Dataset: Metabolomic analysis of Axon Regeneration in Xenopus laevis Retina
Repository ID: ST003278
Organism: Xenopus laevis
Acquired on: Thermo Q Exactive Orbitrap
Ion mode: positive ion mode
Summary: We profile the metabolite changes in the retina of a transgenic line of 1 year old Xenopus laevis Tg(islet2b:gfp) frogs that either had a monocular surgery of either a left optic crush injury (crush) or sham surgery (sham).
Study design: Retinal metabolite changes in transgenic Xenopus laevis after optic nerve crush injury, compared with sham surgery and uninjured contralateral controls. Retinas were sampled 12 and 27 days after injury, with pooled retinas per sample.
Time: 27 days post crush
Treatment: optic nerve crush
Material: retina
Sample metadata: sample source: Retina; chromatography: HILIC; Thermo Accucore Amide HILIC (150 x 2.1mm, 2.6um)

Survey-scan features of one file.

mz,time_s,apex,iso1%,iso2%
533.364,68,2.4e5,-,-
459.307,68,2.4e5,36,-
411.161,68,2.4e5,-,-
434.311,68,2.4e5,-,-
182.190,68,2.4e5,-,-
477.342,68,2.4e5,-,-
702.534,68,2.4e5,-,-
221.074,68,2.3e5,-,-
196.206,68,2.3e5,-,-
509.286,68,2.3e5,-,-
414.214,68,2.3e5,-,-
674.503,68,2.3e5,39,-
489.317,68,2.2e5,-,-
366.291,68,2.2e5,-,-
577.369,68,2.2e5,-,-
497.234,68,2.2e5,-,-
587.454,68,2.2e5,-,-
607.380,68,2.1e5,-,-
564.357,68,2.1e5,12,-
313.320,68,2.1e5,-,-
452.321,68,2.1e5,-,-
245.110,68,2.0e5,-,-
543.247,68,2.0e5,-,-
431.276,68,2.0e5,-,-
635.411,68,2.0e5,-,-
619.437,68,2.0e5,-,-
659.581,68,2.0e5,43,-
516.294,68,2.0e5,-,-
481.260,68,1.9e5,-,-
457.276,68,1.9e5,-,-
368.424,68,1.9e5,-,-
251.185,68,1.9e5,-,-
742.448,68,1.9e5,-,-
591.406,68,1.9e5,-,-
547.278,68,1.8e5,-,-
206.078,68,1.8e5,-,-
729.416,68,1.8e5,-,-
111.092,68,1.8e5,-,-
466.409,68,1.8e5,-,-
615.325,68,1.8e5,-,-
285.289,68,1.8e5,-,-
328.232,68,1.8e5,-,-
452.393,68,1.7e5,-,-
669.416,68,1.7e5,-,-
680.478,68,1.7e5,-,-
405.052,68,1.7e5,-,-
132.003,68,1.7e5,-,-
540.445,68,1.7e5,-,-
123.055,68,1.7e5,-,-
608.383,68,1.7e5,-,-
496.419,68,1.7e5,-,-
258.278,68,1.7e5,-,-
239.148,68,1.7e5,-,-
449.347,68,1.6e5,-,-
387.086,68,1.6e5,-,-
796.539,68,1.6e5,-,-
91.054,68,1.6e5,-,-
605.422,68,1.5e5,-,-
621.396,68,1.5e5,-,-
422.383,68,1.5e5,-,-
330.314,68,1.5e5,-,-
510.435,68,1.5e5,-,-
408.367,68,1.5e5,-,-
719.351,68,1.5e5,-,-
660.487,68,1.5e5,18,-
240.180,68,1.4e5,-,-
603.321,68,1.4e5,-,-
374.341,68,1.4e5,-,-
708.509,68,1.4e5,-,-
659.351,68,1.4e5,-,-
584.471,68,1.3e5,-,-
228.232,68,1.3e5,-,-
635.432,68,1.3e5,-,-
339.152,68,1.3e5,-,-
173.078,68,1.3e5,-,-
713.442,68,1.2e5,-,-
540.373,68,1.2e5,-,-
656.392,68,1.2e5,-,-
645.497,68,1.2e5,-,-
718.529,68,1.2e5,36,-
703.377,68,1.2e5,-,-
308.242,68,1.2e5,-,-
722.503,68,1.2e5,27,-
434.266,68,1.2e5,-,-
518.310,68,1.2e5,-,-
678.477,68,1.1e5,-,-
698.533,68,1.1e5,-,-
352.181,68,1.1e5,-,-
402.169,68,1.1e5,-,-
400.304,68,1.1e5,-,-
786.474,68,1.1e5,-,-
525.287,68,1.1e5,-,-
540.409,68,1.1e5,-,-
704.513,68,1.1e5,-,-
766.529,68,1.0e5,-,-
130.159,68,1.0e5,-,-
580.330,68,1.0e5,-,-
372.258,68,1.0e5,-,-
540.425,68,1.0e5,-,-
728.586,68,1.0e5,-,-
